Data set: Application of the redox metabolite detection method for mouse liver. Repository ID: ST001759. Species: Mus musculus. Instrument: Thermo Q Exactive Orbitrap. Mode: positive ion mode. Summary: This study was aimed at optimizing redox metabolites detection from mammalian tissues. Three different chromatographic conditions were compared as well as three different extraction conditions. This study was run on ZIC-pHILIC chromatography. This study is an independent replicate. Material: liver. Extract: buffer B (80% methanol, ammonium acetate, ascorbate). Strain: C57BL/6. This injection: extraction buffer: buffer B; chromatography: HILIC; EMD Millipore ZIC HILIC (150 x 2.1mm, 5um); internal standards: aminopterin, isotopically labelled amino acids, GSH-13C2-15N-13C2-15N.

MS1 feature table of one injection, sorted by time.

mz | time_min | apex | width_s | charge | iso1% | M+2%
182.190 | 9.17 | 6.3e4 | 13 | - | - | -
115.075 | 9.17 | 5.8e4 | 78 | - | - | -
304.175 | 9.17 | 5.0e4 | 74 | - | - | -
345.078 | 9.19 | 1.5e5 | 13 | - | - | -
664.462 | 9.19 | 8.4e4 | 10 | - | - | -
224.084 | 9.19 | 6.5e4 | 19 | - | - | -
770.111 | 9.19 | 5.6e4 | 7 | - | - | -
327.078 | 9.19 | 5.6e4 | 10 | - | - | -
471.105 | 9.19 | 5.3e4 | 13 | - | - | -
73.901 | 9.19 | 4.6e4 | 15 | - | - | -
200.165 | 9.19 | 3.9e4 | 51 | - | - | -
177.142 | 9.22 | 1.2e5 | 9 | - | - | -
582.591 | 9.22 | 1.2e5 | 6 | - | - | -
230.044 | 9.22 | 7.7e4 | 15 | - | - | -
167.107 | 9.22 | 5.3e4 | 42 | - | - | -
156.138 | 9.22 | 5.1e4 | 16 | - | - | -
298.347 | 9.22 | 3.4e4 | 15 | - | - | -
225.196 | 9.22 | 3.0e4 | 10 | - | - | -
914.145 | 9.24 | 1.7e5 | 10 | 1 | 37 | -
522.121 | 9.24 | 1.4e5 | 12 | - | - | -
795.057 | 9.24 | 1.4e5 | 13 | - | - | -
85.048 | 9.24 | 1.1e5 | 21 | - | - | -
482.405 | 9.24 | 7.4e4 | 10 | - | - | -
130.058 | 9.24 | 6.7e4 | 9 | - | - | -
319.150 | 9.24 | 6.4e4 | 15 | - | - | -
295.000 | 9.24 | 6.1e4 | 7 | - | - | -
526.431 | 9.24 | 6.1e4 | 65 | - | - | -
520.085 | 9.24 | 5.5e4 | 12 | - | - | -
225.054 | 9.24 | 5.4e4 | 10 | - | - | -
183.102 | 9.24 | 4.6e4 | 9 | - | - | -
121.040 | 9.24 | 4.3e4 | 16 | - | - | -
358.164 | 9.24 | 3.3e4 | 9 | - | - | -
152.032 | 9.27 | 1.6e5 | 13 | - | - | -
789.130 | 9.27 | 1.5e5 | 13 | 1 | 57 | -
330.009 | 9.27 | 1.4e5 | 48 | - | - | -
128.082 | 9.27 | 1.1e5 | 12 | - | - | -
147.028 | 9.27 | 9.8e4 | 18 | - | - | -
90.091 | 9.27 | 7.0e4 | 25 | - | - | -
208.191 | 9.27 | 4.8e4 | 9 | - | - | -
173.165 | 9.27 | 4.3e4 | 12 | - | - | -
178.131 | 9.27 | 4.1e4 | 19 | - | - | -
291.068 | 9.27 | 4.0e4 | 7 | - | - | -
428.036 | 9.29 | 1.6e5 | 15 | - | - | -
811.111 | 9.29 | 1.5e5 | 9 | 1 | 33 | -
420.015 | 9.29 | 1.5e5 | 12 | - | - | -
936.125 | 9.29 | 1.2e5 | 9 | - | - | -
524.057 | 9.29 | 1.1e5 | 13 | - | - | -
833.091 | 9.29 | 7.3e4 | 6 | - | - | -
307.026 | 9.29 | 5.5e4 | 10 | - | - | -
120.044 | 9.29 | 4.6e4 | 18 | - | - | -
358.980 | 9.29 | 3.6e4 | 31 | - | - | -
185.032 | 9.32 | 1.2e5 | 10 | - | - | -
147.089 | 9.32 | 1.1e5 | 10 | - | - | -
272.171 | 9.32 | 1.1e5 | 16 | - | - | -
177.124 | 9.32 | 5.5e4 | 24 | - | - | -
186.160 | 9.32 | 5.4e4 | 10 | - | - | -
273.051 | 9.32 | 5.1e4 | 7 | - | - | -
139.112 | 9.32 | 4.7e4 | 39 | - | - | -
611.184 | 9.32 | 4.7e4 | 55 | - | - | -
174.992 | 9.32 | 4.6e4 | 64 | - | - | -
184.181 | 9.32 | 4.2e4 | 77 | - | - | -
154.086 | 9.32 | 4.0e4 | 18 | - | - | -
332.999 | 9.32 | 3.6e4 | 9 | - | - | -
155.043 | 9.34 | 1.4e5 | 9 | - | - | -
191.040 | 9.34 | 8.9e4 | 9 | - | - | -
421.322 | 9.34 | 4.8e4 | 57 | - | - | -
250.051 | 9.34 | 4.4e4 | 6 | - | - | -
235.129 | 9.37 | 1.9e5 | 12 | - | - | -
471.052 | 9.37 | 8.0e4 | 9 | - | - | -
179.156 | 9.37 | 6.5e4 | 9 | - | - | -
322.295 | 9.37 | 5.9e4 | 80 | - | - | -
168.123 | 9.37 | 5.7e4 | 33 | - | - | -
437.345 | 9.37 | 5.4e4 | 59 | - | - | -
215.158 | 9.37 | 5.4e4 | 71 | - | - | -
160.108 | 9.37 | 5.1e4 | 15 | - | - | -
348.089 | 9.37 | 5.1e4 | 15 | - | - | -
380.241 | 9.37 | 5.0e4 | 63 | - | - | -
253.065 | 9.37 | 4.2e4 | 12 | - | - | -
128.954 | 9.37 | 4.1e4 | 7 | - | - | -
327.252 | 9.37 | 3.9e4 | 46 | - | - | -
172.097 | 9.37 | 3.4e4 | 19 | - | - | -
278.268 | 9.37 | 3.3e4 | 9 | - | - | -
477.070 | 9.39 | 1.7e5 | 9 | - | - | -
784.150 | 9.39 | 6.0e4 | 9 | - | - | -
114.066 | 9.39 | 4.2e4 | 21 | - | - | -
134.081 | 9.39 | 4.2e4 | 18 | - | - | -
445.119 | 9.39 | 4.2e4 | 12 | - | - | -
99.080 | 9.39 | 3.5e4 | 9 | - | - | -
520.435 | 9.39 | 3.0e4 | 7 | - | - | -
177.140 | 9.42 | 1.4e5 | 39 | - | - | -
387.064 | 9.42 | 8.8e4 | 21 | - | - | -
129.102 | 9.42 | 5.6e4 | 10 | - | - | -
132.102 | 9.42 | 5.2e4 | 21 | - | - | -
345.127 | 9.42 | 5.1e4 | 21 | - | - | -
140.107 | 9.42 | 3.9e4 | 9 | - | - | -
118.068 | 9.42 | 3.6e4 | 16 | - | - | -
182.165 | 9.42 | 3.0e4 | 15 | - | - | -
435.300 | 9.44 | 5.9e4 | 57 | - | - | -
333.072 | 9.44 | 5.5e4 | 18 | - | - | -
200.201 | 9.44 | 3.2e4 | 13 | - | - | -
72.081 | 9.44 | 2.8e4 | 13 | - | - | -
348.044 | 9.47 | 1.6e5 | 21 | - | - | -
617.140 | 9.47 | 7.5e4 | 10 | - | - | -
588.446 | 9.47 | 4.5e4 | 30 | - | - | -
580.322 | 9.47 | 4.0e4 | 18 | - | - | -
233.174 | 9.47 | 4.0e4 | 33 | - | - | -
280.162 | 9.47 | 3.8e4 | 15 | - | - | -
70.794 | 9.47 | 3.6e4 | 10 | - | - | -
448.349 | 9.47 | 3.2e4 | 18 | - | - | -
326.108 | 9.49 | 1.5e5 | 15 | - | - | -
366.144 | 9.49 | 1.3e5 | 13 | - | - | -
142.032 | 9.49 | 1.1e5 | 13 | - | - | -
175.108 | 9.49 | 9.3e4 | 15 | - | - | -
290.087 | 9.49 | 5.9e4 | 18 | - | - | -
465.377 | 9.49 | 5.0e4 | 111 | - | - | -
364.048 | 9.49 | 5.0e4 | 15 | - | - | -
368.019 | 9.49 | 4.8e4 | 18 | - | - | -
173.092 | 9.49 | 4.6e4 | 22 | - | - | -
139.075 | 9.49 | 4.5e4 | 7 | - | - | -
270.064 | 9.49 | 4.1e4 | 18 | - | - | -
177.085 | 9.49 | 3.5e4 | 28 | - | - | -
364.010 | 9.49 | 3.5e4 | 10 | - | - | -
144.011 | 9.49 | 3.4e4 | 10 | - | - | -
154.134 | 9.49 | 2.9e4 | 15 | - | - | -
170.129 | 9.49 | 2.7e4 | 10 | - | - | -
291.064 | 9.51 | 1.5e5 | 13 | - | - | -
290.080 | 9.51 | 1.1e5 | 13 | - | - | -
595.158 | 9.51 | 1.0e5 | 12 | - | - | -
205.086 | 9.51 | 8.7e4 | 64 | - | - | -
116.016 | 9.51 | 6.7e4 | 18 | - | - | -
323.145 | 9.51 | 6.0e4 | 12 | - | - | -
204.134 | 9.51 | 5.1e4 | 22 | - | - | -
219.097 | 9.51 | 4.7e4 | 15 | - | - | -
251.047 | 9.51 | 4.2e4 | 10 | - | - | -
177.106 | 9.51 | 3.6e4 | 9 | - | - | -
123.117 | 9.51 | 3.5e4 | 38 | - | - | -
131.082 | 9.51 | 3.5e4 | 7 | - | - | -
245.059 | 9.54 | 1.6e5 | 12 | - | - | -
660.142 | 9.54 | 1.4e5 | 15 | - | - | -
288.119 | 9.54 | 1.3e5 | 18 | - | - | -
276.119 | 9.54 | 1.2e5 | 12 | - | - | -
214.091 | 9.54 | 1.2e5 | 116 | - | - | -
76.020 | 9.54 | 1.1e5 | 15 | - | - | -
77.022 | 9.54 | 1.1e5 | 16 | - | - | -
384.115 | 9.54 | 8.6e4 | 9 | - | - | -
310.056 | 9.54 | 5.4e4 | 18 | - | - | -
198.089 | 9.54 | 4.8e4 | 13 | - | - | -
501.141 | 9.54 | 4.7e4 | 7 | - | - | -
226.159 | 9.54 | 4.6e4 | 42 | - | - | -
347.155 | 9.54 | 4.4e4 | 7 | - | - | -
252.123 | 9.54 | 3.6e4 | 30 | - | - | -
70.794 | 9.54 | 3.6e4 | 12 | - | - | -
336.311 | 9.54 | 3.2e4 | 9 | - | - | -
198.113 | 9.54 | 3.1e4 | 10 | - | - | -
252.159 | 9.54 | 2.9e4 | 18 | - | - | -
519.179 | 9.56 | 1.9e5 | 16 | - | - | -
386.068 | 9.56 | 1.3e5 | 18 | - | - | -
380.112 | 9.56 | 1.0e5 | 13 | - | - | -
760.582 | 9.56 | 5.5e4 | 48 | - | - | -
203.183 | 9.56 | 5.4e4 | 12 | - | - | -
475.127 | 9.56 | 4.9e4 | 12 | - | - | -
759.571 | 9.56 | 4.6e4 | 10 | - | - | -
143.107 | 9.56 | 4.5e4 | 36 | - | - | -
208.191 | 9.56 | 4.4e4 | 37 | - | - | -
166.098 | 9.56 | 2.6e4 | 15 | - | - | -
168.044 | 9.59 | 1.6e5 | 18 | - | - | -
272.035 | 9.59 | 4.1e4 | 9 | - | - | -
759.221 | 9.59 | 4.1e4 | 15 | - | - | -
600.519 | 9.59 | 3.8e4 | 38 | - | - | -
306.075 | 9.59 | 3.1e4 | 10 | - | - | -
681.120 | 9.61 | 1.6e5 | 16 | 1 | 23 | -
177.156 | 9.61 | 1.2e5 | 18 | - | - | -
675.104 | 9.61 | 1.1e5 | 18 | - | - | -
82.014 | 9.61 | 5.9e4 | 45 | - | - | -
252.107 | 9.61 | 4.9e4 | 17 | - | - | -
178.123 | 9.61 | 4.8e4 | 30 | - | - | -
250.188 | 9.61 | 4.7e4 | 95 | - | - | -
661.135 | 9.61 | 4.4e4 | 13 | - | - | -
368.029 | 9.61 | 4.3e4 | 9 | - | - | -
169.134 | 9.61 | 4.3e4 | 23 | - | - | -
460.269 | 9.61 | 3.8e4 | 29 | - | - | -
145.061 | 9.61 | 3.4e4 | 11 | - | - | -
87.044 | 9.64 | 1.5e5 | 17 | - | - | -
86.060 | 9.64 | 1.4e5 | 20 | - | - | -
347.101 | 9.64 | 1.1e5 | 17 | - | - | -
227.114 | 9.64 | 8.6e4 | 14 | - | - | -
464.047 | 9.64 | 8.1e4 | 11 | - | - | -
458.030 | 9.64 | 7.5e4 | 11 | - | - | -
240.096 | 9.64 | 5.7e4 | 29 | - | - | -
155.118 | 9.64 | 5.3e4 | 62 | - | - | -
394.352 | 9.64 | 4.9e4 | 41 | - | - | -
409.046 | 9.64 | 4.8e4 | 22 | - | - | -
217.107 | 9.64 | 4.7e4 | 11 | - | - | -
175.071 | 9.64 | 4.5e4 | 11 | - | - | -
156.138 | 9.64 | 3.8e4 | 36 | - | - | -
121.040 | 9.64 | 3.6e4 | 12 | - | - | -
105.074 | 9.64 | 3.3e4 | 12 | - | - | -
400.253 | 9.64 | 3.2e4 | 14 | - | - | -
364.121 | 9.66 | 1.4e5 | 9 | - | - | -
470.144 | 9.66 | 1.1e5 | 18 | - | - | -
493.091 | 9.66 | 1.0e5 | 11 | - | - | -
148.067 | 9.66 | 8.9e4 | 9 | - | - | -
541.161 | 9.66 | 6.0e4 | 18 | - | - | -
288.105 | 9.66 | 4.9e4 | 6 | - | - | -
697.085 | 9.66 | 4.7e4 | 19 | - | - | -
515.072 | 9.66 | 4.5e4 | 8 | - | - | -
471.104 | 9.66 | 4.2e4 | 15 | - | - | -
333.060 | 9.66 | 4.0e4 | 6 | - | - | -
225.196 | 9.66 | 4.0e4 | 21 | - | - | -
113.000 | 9.66 | 3.9e4 | 8 | - | - | -
136.064 | 9.66 | 3.7e4 | 9 | - | - | -
278.123 | 9.66 | 3.5e4 | 6 | - | - | -
145.097 | 9.66 | 3.4e4 | 14 | - | - | -
374.037 | 9.69 | 1.7e5 | 14 | - | - | -
177.157 | 9.69 | 1.4e5 | 28 | - | - | -
156.964 | 9.69 | 9.4e4 | 9 | - | - | -
170.042 | 9.69 | 5.6e4 | 8 | - | - | -
249.016 | 9.69 | 4.6e4 | 14 | - | - | -
171.076 | 9.69 | 4.6e4 | 11 | - | - | -
477.114 | 9.69 | 4.6e4 | 8 | - | - | -
180.062 | 9.69 | 4.5e4 | 8 | - | - | -
177.055 | 9.69 | 4.0e4 | 117 | - | - | -
178.035 | 9.69 | 3.8e4 | 15 | - | - | -
562.094 | 9.69 | 3.8e4 | 6 | - | - | -
154.045 | 9.69 | 3.7e4 | 11 | - | - | -
177.211 | 9.69 | 3.7e4 | 39 | - | - | -
205.053 | 9.72 | 1.2e5 | 14 | - | - | -
227.034 | 9.72 | 9.2e4 | 14 | - | - | -
260.027 | 9.72 | 8.6e4 | 8 | - | - | -
214.006 | 9.72 | 6.9e4 | 9 | - | - | -
145.050 | 9.72 | 5.3e4 | 15 | - | - | -
144.102 | 9.72 | 5.1e4 | 15 | - | - | -
144.138 | 9.72 | 4.4e4 | 32 | - | - | -
196.039 | 9.72 | 3.9e4 | 6 | - | - | -
513.140 | 9.74 | 1.5e5 | 12 | - | - | -
139.018 | 9.74 | 1.2e5 | 27 | - | - | -
250.051 | 9.74 | 1.2e5 | 11 | - | - | -
179.156 | 9.74 | 7.7e4 | 18 | - | - | -
172.072 | 9.74 | 6.1e4 | 20 | - | - | -
214.059 | 9.74 | 4.5e4 | 8 | - | - | -
331.111 | 9.74 | 4.5e4 | 9 | - | - | -
433.167 | 9.74 | 4.3e4 | 9 | - | - | -
173.165 | 9.74 | 4.2e4 | 21 | - | - | -
280.104 | 9.74 | 3.8e4 | 24 | - | - | -
241.154 | 9.74 | 3.8e4 | 84 | - | - | -
294.227 | 9.74 | 3.6e4 | 47 | - | - | -
402.143 | 9.74 | 3.5e4 | 12 | - | - | -
271.090 | 9.74 | 3.5e4 | 9 | - | - | -
198.038 | 9.74 | 3.0e4 | 9 | - | - | -
185.154 | 9.74 | 2.6e4 | 18 | - | - | -
332.998 | 9.74 | 2.5e4 | 17 | - | - | -
249.108 | 9.77 | 1.8e5 | 15 | - | - | -
425.044 | 9.77 | 1.7e5 | 15 | 1 | 26 | -
198.085 | 9.77 | 1.6e5 | 11 | - | - | -
128.954 | 9.77 | 7.9e4 | 12 | - | - | -
116.107 | 9.77 | 6.7e4 | 30 | - | - | -
604.043 | 9.77 | 5.3e4 | 11 | - | - | -
421.111 | 9.77 | 4.6e4 | 11 | - | - | -
328.163 | 9.77 | 4.0e4 | 6 | - | - | -
122.096 | 9.77 | 3.9e4 | 38 | - | - | -
228.037 | 9.79 | 1.2e5 | 11 | - | - | -
284.032 | 9.79 | 9.9e4 | 9 | - | - | -
405.145 | 9.79 | 6.7e4 | 6 | - | - | -
178.009 | 9.79 | 6.2e4 | 9 | - | - | -
416.373 | 9.79 | 6.2e4 | 125 | - | - | -
202.071 | 9.79 | 5.5e4 | 12 | - | - | -
246.156 | 9.79 | 4.7e4 | 18 | - | - | -
226.097 | 9.79 | 3.9e4 | 14 | - | - | -
186.149 | 9.79 | 3.1e4 | 11 | - | - | -
336.311 | 9.79 | 2.7e4 | 11 | - | - | -
250.093 | 9.82 | 1.7e5 | 15 | - | - | -
298.096 | 9.82 | 1.6e5 | 22 | - | - | -
389.121 | 9.82 | 1.0e5 | 8 | - | - | -
427.106 | 9.82 | 8.9e4 | 6 | - | - | -
395.161 | 9.82 | 6.7e4 | 12 | - | - | -
424.363 | 9.82 | 6.3e4 | 46 | - | - | -
198.053 | 9.82 | 6.1e4 | 14 | - | - | -
264.108 | 9.82 | 5.6e4 | 9 | - | - | -
491.157 | 9.82 | 5.5e4 | 11 | - | - | -
130.061 | 9.82 | 5.0e4 | 17 | - | - | -
386.054 | 9.82 | 4.9e4 | 8 | - | - | -
312.167 | 9.82 | 4.4e4 | 101 | - | - | -
402.014 | 9.82 | 4.3e4 | 11 | - | - | -
520.436 | 9.82 | 3.9e4 | 18 | - | - | -
786.599 | 9.82 | 3.4e4 | 16 | - | - | -
612.181 | 9.82 | 3.3e4 | 32 | - | - | -
184.045 | 9.82 | 3.3e4 | 11 | - | - | -
332.005 | 9.82 | 3.2e4 | 24 | - | - | -
354.285 | 9.82 | 3.0e4 | 14 | - | - | -
101.107 | 9.82 | 2.9e4 | 8 | - | - | -
546.464 | 9.82 | 2.2e4 | 18 | - | - | -
222.206 | 9.84 | 1.5e5 | 192 | - | - | -
119.086 | 9.84 | 1.3e5 | 543 | - | - | -
340.028 | 9.84 | 8.7e4 | 15 | - | - | -
88.039 | 9.84 | 7.7e4 | 14 | - | - | -
394.033 | 9.84 | 7.1e4 | 12 | - | - | -
238.967 | 9.84 | 6.5e4 | 24 | - | - | -
116.034 | 9.84 | 6.0e4 | 15 | - | - | -
531.136 | 9.84 | 5.2e4 | 12 | - | - | -
153.091 | 9.84 | 4.3e4 | 63 | - | - | -
176.055 | 9.84 | 3.8e4 | 12 | - | - | -
476.322 | 9.84 | 3.7e4 | 26 | - | - | -
75.093 | 9.84 | 3.5e4 | 18 | - | - | -
163.079 | 9.84 | 3.0e4 | 6 | - | - | -
177.163 | 9.84 | 3.0e4 | 24 | - | - | -
328.111 | 9.84 | 2.9e4 | 20 | - | - | -
351.041 | 9.84 | 2.9e4 | 9 | - | - | -
144.066 | 9.87 | 1.6e5 | 30 | - | - | -
572.065 | 9.87 | 8.7e4 | 11 | - | - | -
281.057 | 9.87 | 7.4e4 | 15 | - | - | -
754.073 | 9.87 | 6.0e4 | 6 | - | - | -
743.144 | 9.87 | 5.5e4 | 9 | - | - | -
253.180 | 9.87 | 3.6e4 | 23 | - | - | -
128.071 | 9.87 | 3.2e4 | 12 | - | - | -
357.283 | 9.87 | 3.1e4 | 31 | - | - | -
184.086 | 9.89 | 1.3e5 | 14 | 1 | 22 | -
364.073 | 9.89 | 6.3e4 | 11 | - | - | -
263.049 | 9.89 | 6.2e4 | 15 | - | - | -
436.074 | 9.89 | 5.0e4 | 8 | - | - | -
177.086 | 9.89 | 4.3e4 | 31 | - | - | -
173.154 | 9.89 | 3.7e4 | 32 | - | - | -
219.098 | 9.89 | 3.2e4 | 9 | - | - | -
125.096 | 9.89 | 2.9e4 | 30 | - | - | -
82.065 | 9.89 | 2.9e4 | 18 | - | - | -
405.300 | 9.89 | 2.3e4 | 14 | - | - | -
177.141 | 9.92 | 1.8e5 | 35 | - | - | -
561.013 | 9.92 | 1.7e5 | 11 | - | - | -
572.488 | 9.92 | 1.3e5 | 62 | - | - | -
306.058 | 9.92 | 1.1e5 | 9 | - | - | -
382.981 | 9.92 | 1.1e5 | 14 | - | - | -
416.053 | 9.92 | 1.0e5 | 8 | - | - | -
410.980 | 9.92 | 9.7e4 | 16 | - | - | -
252.997 | 9.92 | 9.7e4 | 96 | - | - | -
356.087 | 9.92 | 8.2e4 | 9 | - | - | -
293.021 | 9.92 | 7.1e4 | 14 | - | - | -
582.994 | 9.92 | 7.0e4 | 11 | - | - | -
86.096 | 9.92 | 6.9e4 | 14 | - | - | -
139.055 | 9.92 | 6.1e4 | 14 | - | - | -
405.001 | 9.92 | 6.0e4 | 8 | - | - | -
236.017 | 9.92 | 5.7e4 | 14 | - | - | -
258.984 | 9.92 | 5.6e4 | 13 | - | - | -
576.977 | 9.92 | 5.6e4 | 9 | - | - | -
113.071 | 9.92 | 5.5e4 | 15 | - | - | -
412.944 | 9.92 | 5.5e4 | 13 | - | - | -
277.043 | 9.92 | 5.3e4 | 12 | - | - | -
367.004 | 9.92 | 5.1e4 | 13 | - | - | -
345.105 | 9.92 | 4.8e4 | 9 | - | - | -
324.045 | 9.92 | 4.5e4 | 11 | - | - | -
117.102 | 9.92 | 4.4e4 | 45 | - | - | -
270.005 | 9.92 | 4.1e4 | 11 | - | - | -
806.567 | 9.92 | 3.4e4 | 11 | - | - | -
157.134 | 9.92 | 3.2e4 | 19 | - | - | -
125.038 | 9.92 | 3.1e4 | 11 | - | - | -
220.177 | 9.92 | 3.1e4 | 19 | - | - | -
619.016 | 9.92 | 2.6e4 | 6 | - | - | -
176.137 | 9.92 | 2.5e4 | 8 | - | - | -
230.096 | 9.94 | 1.8e5 | 8 | - | - | -
111.092 | 9.94 | 1.6e5 | 25 | - | - | -
116.071 | 9.94 | 1.6e5 | 11 | - | - | -
208.118 | 9.94 | 1.5e5 | 8 | - | - | -
251.994 | 9.94 | 1.3e5 | 18 | - | - | -
190.047 | 9.94 | 1.2e5 | 11 | - | - | -
375.002 | 9.94 | 1.0e5 | 11 | - | - | -
302.063 | 9.94 | 9.6e4 | 14 | - | - | -
554.995 | 9.94 | 8.9e4 | 11 | - | - | -
284.053 | 9.94 | 8.7e4 | 15 | - | - | -
353.020 | 9.94 | 7.5e4 | 9 | - | - | -
296.056 | 9.94 | 7.2e4 | 11 | - | - | -
273.976 | 9.94 | 6.9e4 | 20 | - | - | -
404.963 | 9.94 | 6.6e4 | 14 | - | - | -
158.118 | 9.94 | 6.1e4 | 92 | - | - | -
425.022 | 9.94 | 5.5e4 | 8 | - | - | -
350.326 | 9.94 | 5.4e4 | 17 | - | - | -
447.004 | 9.94 | 5.1e4 | 10 | - | - | -
488.300 | 9.94 | 4.6e4 | 42 | - | - | -
240.142 | 9.94 | 4.3e4 | 60 | - | - | -
388.986 | 9.94 | 4.1e4 | 9 | - | - | -
512.415 | 9.94 | 3.9e4 | 21 | - | - | -
251.046 | 9.94 | 3.7e4 | 13 | - | - | -
203.184 | 9.94 | 3.7e4 | 37 | - | - | -
580.322 | 9.94 | 3.4e4 | 9 | - | - | -
96.044 | 9.94 | 3.1e4 | 11 | - | - | -
325.113 | 9.94 | 3.1e4 | 19 | - | - | -
782.566 | 9.94 | 3.1e4 | 17 | - | - | -
297.058 | 9.94 | 2.9e4 | 17 | - | - | -
550.217 | 9.94 | 2.8e4 | 13 | - | - | -
622.033 | 9.97 | 1.8e5 | 12 | - | - | -
310.113 | 9.97 | 9.3e4 | 15 | - | - | -
199.017 | 9.97 | 6.3e4 | 15 | - | - | -
426.983 | 9.97 | 6.0e4 | 8 | - | - | -
210.977 | 9.97 | 6.0e4 | 9 | - | - | -
232.959 | 9.97 | 5.5e4 | 19 | - | - | -
206.067 | 9.97 | 4.1e4 | 48 | - | - | -
124.040 | 9.97 | 3.6e4 | 8 | - | - | -
99.080 | 9.97 | 3.2e4 | 29 | - | - | -
139.112 | 9.97 | 3.1e4 | 8 | - | - | -
314.147 | 9.97 | 2.4e4 | 15 | - | - | -
253.008 | 9.99 | 1.3e5 | 12 | - | - | -
120.066 | 9.99 | 6.9e4 | 24 | - | - | -
855.063 | 9.99 | 5.4e4 | 7 | - | - | -
